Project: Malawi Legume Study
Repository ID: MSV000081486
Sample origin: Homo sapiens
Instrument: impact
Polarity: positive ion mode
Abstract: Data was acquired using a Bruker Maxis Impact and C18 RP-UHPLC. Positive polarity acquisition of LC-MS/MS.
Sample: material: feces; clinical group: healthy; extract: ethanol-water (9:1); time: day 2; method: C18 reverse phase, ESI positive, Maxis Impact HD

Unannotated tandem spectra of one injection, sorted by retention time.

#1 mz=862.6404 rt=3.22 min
strong (>30%): 860.886 861.139
medium (5-30%): 86.097 100.026 120.079 130.067 136.071 141.099 159.092 169.073 187.093 205.096 217.101 243.110 275.143 279.154 314.176 325.166 370.214 413.119 458.298 489.230 511.718 539.961 718.770 786.851 802.682 816.359 822.902 832.933 833.317 835.976 853.878 857.638 860.618 862.639

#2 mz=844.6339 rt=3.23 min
strong (>30%): 843.131
medium (5-30%): 112.087 120.079 136.075 143.078 159.093 163.978 223.114 254.151 289.102 330.958 331.074 349.203 408.967 426.935 433.194 471.918 482.423 517.726 535.685 540.320 567.218 645.592 662.928 685.285 725.947 728.024 751.910 801.962 804.645 815.069 820.720 833.367 837.118 843.026 844.638

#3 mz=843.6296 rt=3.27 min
strong (>30%): 843.637
medium (5-30%): 121.102 132.081 141.101 184.057 208.109 227.087 239.022 257.940 264.104 304.076 365.156 505.021 511.454 558.086 583.282 607.533 614.991 622.026 642.129 692.209 720.675 756.874 757.531 802.881 806.847 807.001 808.312 815.117 820.738 829.686 832.373 836.380 836.893 839.101 842.059

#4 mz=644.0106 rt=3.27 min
strong (>30%): 644.013
medium (5-30%): 134.929 155.084 190.916 243.167 258.147 297.875 308.044 324.998 329.184 338.105 351.996 380.119 389.003 425.064 441.749 451.202 474.525 480.765 506.838 531.676 561.180 595.292 602.025 610.298 641.000 641.512 641.705
weak (<5%): 136.123 165.087 173.007 226.979 255.978 287.142 452.975 554.979

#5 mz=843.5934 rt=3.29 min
strong (>30%): 117.056 120.081 130.065 141.106 142.061 159.090 206.074 257.090 263.176 275.111 279.156 393.248 408.045 454.521 455.259 485.279 488.223 507.155 537.015 559.317 588.912 590.525 608.161 612.742 622.024 643.338 656.174 706.867 720.634 742.894 757.041 810.467 817.924 818.015 828.609 839.372

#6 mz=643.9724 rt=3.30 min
strong (>30%): 106.086 129.072 167.070 176.934 201.053 224.956 260.934 302.957 327.995 337.083 337.210 344.778 348.065 351.039 364.169 375.012 404.130 409.809 420.028 442.698 482.157 483.028 509.365 512.130 519.988 521.207 542.004 552.867 581.431 588.503 602.029 602.976 622.030 640.990 641.088 641.495

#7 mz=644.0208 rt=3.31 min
strong (>30%): 644.019
medium (5-30%): 157.099 192.109 196.075 237.099 247.145 267.054 267.976 270.926 319.899 326.105 337.209 349.011 354.057 361.093 397.015 411.140 417.488 425.923 440.001 440.747 457.178 478.577 501.715 504.318 524.951 530.413 531.909 547.439 556.498 574.774 583.750 584.090 602.023 641.062 641.733

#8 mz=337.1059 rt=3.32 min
strong (>30%): 337.106
medium (5-30%): 118.974 152.065 227.078 277.132 285.991 295.161
weak (<5%): 114.057 149.020 149.112 161.906 176.934 189.012 220.072 231.177 233.030 252.912 258.158 259.141 263.147 291.218 296.157 297.986 312.002 315.101 317.677 319.077 331.219 334.809

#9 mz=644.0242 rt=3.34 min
strong (>30%): 95.881 120.077 143.108 169.104 188.111 197.013 212.226 255.149 286.082 331.221 383.063 416.226 418.204 460.711 475.179 476.968 486.104 500.585 517.108 517.658 534.263 537.547 543.198 558.013 558.140 568.514 586.159 595.387 622.068 623.966 636.109 637.418 640.719 640.991 641.389 641.497

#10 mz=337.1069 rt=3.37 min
strong (>30%): 337.105
medium (5-30%): 214.114 252.978 317.676 331.224
weak (<5%): 84.966 85.030 86.095 105.069 119.013 126.055 129.112 179.116 184.000 204.988 207.043 221.062 241.096 255.035 257.102 261.157 269.101 288.981 289.123 295.088 296.972 299.142 306.022 309.044 314.209 321.955 323.674 330.935 334.009 335.219

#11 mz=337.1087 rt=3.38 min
strong (>30%): 337.106
medium (5-30%): 85.976 116.070 119.092 141.957 171.093 179.054 186.026 192.103 205.059 214.962 231.956 277.937 285.121 291.956 298.087 305.362 309.037 311.173 331.206
weak (<5%): 146.027 155.032 165.068 261.140 274.984 275.978 312.879

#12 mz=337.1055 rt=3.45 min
strong (>30%): 337.106
medium (5-30%): 148.134 149.013 156.079 161.026 175.912 187.883 206.951 239.096 249.108 253.107 253.180 259.904 261.033 272.071 273.965 274.962 282.914 294.226 312.070 315.007 326.159
weak (<5%): 160.043 169.077 192.887 223.018 275.202 289.152

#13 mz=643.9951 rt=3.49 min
strong (>30%): 86.097 274.110 328.918 469.452 526.870 602.023 640.525 640.844 641.005 641.313 641.999
medium (5-30%): 201.142 221.078 227.117 241.035 286.140 309.008 336.077 395.347 469.080 491.236 534.022 538.606 541.110 563.919 565.937 576.726 580.023 583.995 588.107 609.459 616.006 621.474 623.206 630.860 641.643

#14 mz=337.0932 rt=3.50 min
strong (>30%): 83.021 84.957 97.098 127.077 131.071 133.103 139.004 154.934 159.116 176.085 209.116 215.120 219.015 240.865 264.894 274.894 275.197 285.087 285.185 289.063 300.988 304.076 305.111 313.076 314.273 314.910 319.207 321.117 325.989 331.230

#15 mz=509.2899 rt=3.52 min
strong (>30%): 509.292
medium (5-30%): 83.084 124.087 126.016 146.106 186.923 197.134 227.142 241.063 243.014 245.043 263.142 269.081 293.204 323.150 337.256 346.349 346.652 356.094 369.305 379.199 381.455 382.263 383.302 384.277 388.112 393.946 413.300 428.180 442.541 454.333 463.002 469.290 469.507 478.835 507.336

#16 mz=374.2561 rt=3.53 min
strong (>30%): 374.254
medium (5-30%): 84.045 85.029 127.078 144.106 149.133 193.125 196.947 211.136 211.963 213.970 231.161 259.949 269.940 270.262 279.208 283.170 285.139 293.804 313.021 315.176 326.208 328.996 329.224 331.208 338.701 339.134 340.993 344.088 347.195 348.976 349.005 361.056 370.869 371.008 372.244

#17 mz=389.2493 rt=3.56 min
strong (>30%): 389.253
medium (5-30%): 331.127 376.991 387.258
weak (<5%): 80.944 121.067 164.917 174.091 192.933 210.049 234.944 234.971 239.176 239.217 285.126 304.978 306.986 310.003 327.946 331.975 332.990 334.920 338.993 343.906 347.061 347.166 348.859 349.011 350.399 354.274 358.008 366.117 369.015 373.040 375.862 379.928

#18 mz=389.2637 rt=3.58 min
strong (>30%): 113.988 149.132 180.856 187.109 201.127 204.979 206.973 230.162 230.847 234.936 255.175 257.069 263.077 266.018 273.132 276.918 285.149 285.180 321.400 326.870 329.199 331.847 345.715 360.009 360.881 371.955 387.088 387.236 387.266
medium (5-30%): 177.052 196.912 207.954 243.137 339.207 360.270 387.183

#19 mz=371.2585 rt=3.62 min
strong (>30%): 353.251 371.260
medium (5-30%): 101.090 119.085 133.105 145.110 147.116 150.970 155.083 155.170 185.127 197.136 211.149 221.157 229.936 230.901 235.154 253.194 263.066 268.111 314.094 328.005 335.238 337.204 339.002 340.397 348.010 348.947 351.015 351.224 351.959 354.193 354.252 355.969 364.206 367.982

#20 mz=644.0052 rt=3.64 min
strong (>30%): 644.010
medium (5-30%): 154.994 197.131 226.981 254.108 276.006 306.822 320.022 352.215 402.208 405.200 427.269 431.306 469.210 482.023 505.228 526.292 542.110 542.331 552.596 555.080 599.075 600.154 601.204 622.177 628.361 640.945 640.995
weak (<5%): 97.063 154.126 221.143 373.757 526.212 557.011 576.496 619.971

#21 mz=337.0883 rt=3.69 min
strong (>30%): 79.055 84.957 85.956 96.045 137.073 144.106 149.132 163.113 168.955 183.038 208.931 219.073 221.010 230.956 241.113 247.934 249.084 255.138 260.862 277.130 311.720 324.929 331.209 332.224 335.210

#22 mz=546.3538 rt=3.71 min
strong (>30%): 546.357
medium (5-30%): 110.070 156.077 295.204 337.249 412.283 430.299 489.558 510.336 511.327 528.344 529.345
weak (<5%): 145.034 145.103 181.097 184.137 195.129 203.083 217.858 274.187 292.354 314.098 319.238 391.696 413.289 415.319 443.075 468.548 474.722 508.849 517.059 517.400 532.313 543.324 543.370 544.187

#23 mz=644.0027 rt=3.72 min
strong (>30%): 644.011
medium (5-30%): 75.045 81.068 83.089 144.052 145.051 253.148 287.150 300.099 300.919 303.925 306.337 311.010 336.778 339.218 352.099 411.734 413.179 420.869 440.527 440.802 449.667 502.227 503.223 504.288 507.128 529.284 529.558 574.094 579.355 580.632 582.225 597.010 607.081 624.193 641.003

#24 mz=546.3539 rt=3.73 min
strong (>30%): 546.358
medium (5-30%): 120.078 120.992 132.969 156.074 156.983 161.135 191.028 237.171 256.984 262.040 272.090 278.060 319.240 324.383 324.713 336.129 337.252 358.233 424.827 430.296 435.904 448.676 462.770 463.243 465.345 475.035 478.043 480.014 492.333 503.166 506.013 510.330 528.341 529.318 537.552

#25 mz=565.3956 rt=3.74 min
strong (>30%): 565.397
medium (5-30%): 175.114 547.381
weak (<5%): 126.020 149.022 208.965 222.166 236.124 242.000 281.191 305.091 336.835 337.252 340.264 341.070 341.243 395.254 407.146 417.872 426.913 432.746 441.079 444.022 470.285 482.752 485.964 489.204 505.032 524.739 527.197 542.642 543.190 552.342 560.622 561.214 562.223

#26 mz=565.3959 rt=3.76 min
strong (>30%): 565.395
medium (5-30%): 159.096 175.120
weak (<5%): 81.069 86.097 116.068 158.095 198.118 211.122 211.148 233.852 257.045 265.198 319.189 322.178 332.199 345.141 351.907 368.972 378.231 423.817 424.075 477.401 489.205 494.326 495.343 503.150 506.453 529.314 532.813 543.198 547.220 547.370 561.489 563.371 563.490

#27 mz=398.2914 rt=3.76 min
strong (>30%): 398.292
medium (5-30%): 85.030 95.084 97.103 109.102 132.011 133.106 143.102 163.141 171.055 177.050 183.069 204.970 210.906 221.190 224.988 235.152 251.175 279.927 281.203 282.844 283.711 321.202 322.213 327.008 329.825 331.121 337.116 343.032 346.875 347.032 357.041 360.108 368.045 376.449 376.998

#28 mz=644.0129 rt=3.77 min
strong (>30%): 644.010
medium (5-30%): 140.979 142.939 157.100 170.967 200.157 209.120 229.154 242.115 280.174 298.994 303.058 317.057 331.086 333.949 349.010 357.217 358.196 373.946 376.992 414.963 418.127 445.920 448.279 491.184 495.873 519.670 520.241 523.610 543.248 550.817 566.177 605.918 627.066 635.106 641.516

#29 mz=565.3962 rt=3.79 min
strong (>30%): 565.399
medium (5-30%): 175.117
weak (<5%): 89.061 145.048 159.116 161.136 198.141 227.116 227.180 277.192 281.005 295.236 314.937 335.176 337.259 353.237 355.247 386.284 396.256 396.769 425.937 428.124 445.108 487.246 488.175 494.350 514.905 525.154 526.298 533.800 545.203 547.274 547.389 562.315 562.794 563.299

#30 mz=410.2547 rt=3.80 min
strong (>30%): 410.256
medium (5-30%): 76.033 130.050 152.074 189.125 190.124 192.072 197.130 199.151 205.083 221.028 227.155 233.006 249.148 250.170 297.995 300.203 307.191 331.216 332.225 339.219 345.216 345.407 347.680 353.121 354.859 358.947 361.021 361.993 367.168 375.738 376.972 385.114 395.010 395.799 396.247

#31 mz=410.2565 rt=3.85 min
strong (>30%): 410.256
medium (5-30%): 81.070 84.079 85.028 94.032 109.065 119.082 140.067 145.095 159.116 163.111 175.147 177.130 184.051 193.033 214.845 215.148 231.138 238.848 246.152 247.925 249.153 250.147 279.147 304.150 308.149 339.217 353.239 358.000 368.064 370.409 372.261 398.023 408.199 408.274 408.307

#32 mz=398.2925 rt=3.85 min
strong (>30%): 398.288
medium (5-30%): 85.028 115.960 177.161 196.090 247.932 269.061 273.167 274.983 333.889 337.207 341.253 355.785 368.452 377.006 380.272 387.094 391.027
weak (<5%): 117.997 123.122 133.958 141.015 162.115 201.164 213.947 215.110 224.092 253.153 267.167 274.944 285.945 290.046 293.933 317.970 367.106 373.035

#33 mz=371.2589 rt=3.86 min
strong (>30%): 353.248 371.262
medium (5-30%): 145.102 159.114 169.105 171.118 175.109 197.134 199.116 203.158 211.147 212.912 225.159 227.179 237.157 239.153 245.943 252.192 254.130 256.207 261.062 265.951 279.178 285.175 298.246 306.079 331.958 335.234 338.010 339.004 339.745 341.244 348.400 354.254 358.006 369.140

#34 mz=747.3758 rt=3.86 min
strong (>30%): 355.262 373.277
medium (5-30%): 119.083 129.055 150.063 160.115 184.097 193.135 213.156 241.197 245.089 291.328 337.246 356.269 357.291 369.121 374.276 375.279 387.111 392.288 431.146 436.069 445.459 482.259 494.116 495.591 497.123 573.153 575.772 636.978 651.110 672.790 695.080 726.457 727.135 745.310

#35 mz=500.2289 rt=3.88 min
strong (>30%): 361.202 500.229
medium (5-30%): 106.050 126.021 162.109 175.141 183.057 217.080 243.030 261.941 287.193 309.130 312.098 321.212 329.059 338.206 347.864 347.944 351.159 362.200 371.006 380.285 389.263 392.129 398.060 414.949 420.264 421.275 436.486 444.888 448.543 450.868 459.518 463.083 483.300 493.250

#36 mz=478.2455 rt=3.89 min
strong (>30%): 380.278
medium (5-30%): 177.167 381.283 398.291
weak (<5%): 81.070 85.028 103.039 107.084 109.099 145.103 162.115 215.134 310.133 321.198 327.208 342.934 345.221 379.837 382.291 399.298 400.304 420.506

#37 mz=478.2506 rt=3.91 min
strong (>30%): 380.276
medium (5-30%): 95.086 107.085 109.105 121.067 135.131 182.048 184.119 191.187 219.024 265.221 321.204 328.190 328.933 345.210 346.211 381.176 381.278 382.286 398.294 399.269 399.293 428.902 446.057 454.092 478.253
weak (<5%): 130.999 137.072 140.072 146.061 221.049 327.201 398.251 402.142 420.454 433.186

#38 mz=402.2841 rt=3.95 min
strong (>30%): 402.284
medium (5-30%): 85.025 90.946 97.977 107.072 117.981 134.971 135.083 137.131 149.048 155.145 163.146 171.075 189.106 214.166 231.965 244.924 246.917 277.199 285.950 289.091 299.147 307.996 313.211 321.210 332.995 335.200 336.995 351.136 360.158 366.993 369.190 381.010 382.229 387.014 393.974

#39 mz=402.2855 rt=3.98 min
strong (>30%): 402.283
medium (5-30%): 91.055 99.077 121.104 145.107 155.140 156.066 156.144 160.090 163.144 166.038 196.024 200.165 203.072 207.146 208.892 213.157 221.033 244.025 254.019 256.108 288.993 297.133 299.142 313.144 317.746 325.201 325.226 329.959 335.999 339.332 369.020 369.262 370.896 377.079 400.283

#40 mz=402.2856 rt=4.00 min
strong (>30%): 402.285
medium (5-30%): 83.085 100.939 110.071 131.047 133.977 144.111 154.940 155.143 157.052 160.083 163.148 180.078 181.160 221.155 254.144 265.164 312.128 313.201 323.252 325.113 337.196 339.233 346.984 351.240 367.991 369.239 370.256 372.710 377.127 400.293
weak (<5%): 133.956 225.123 247.904 314.198 328.072
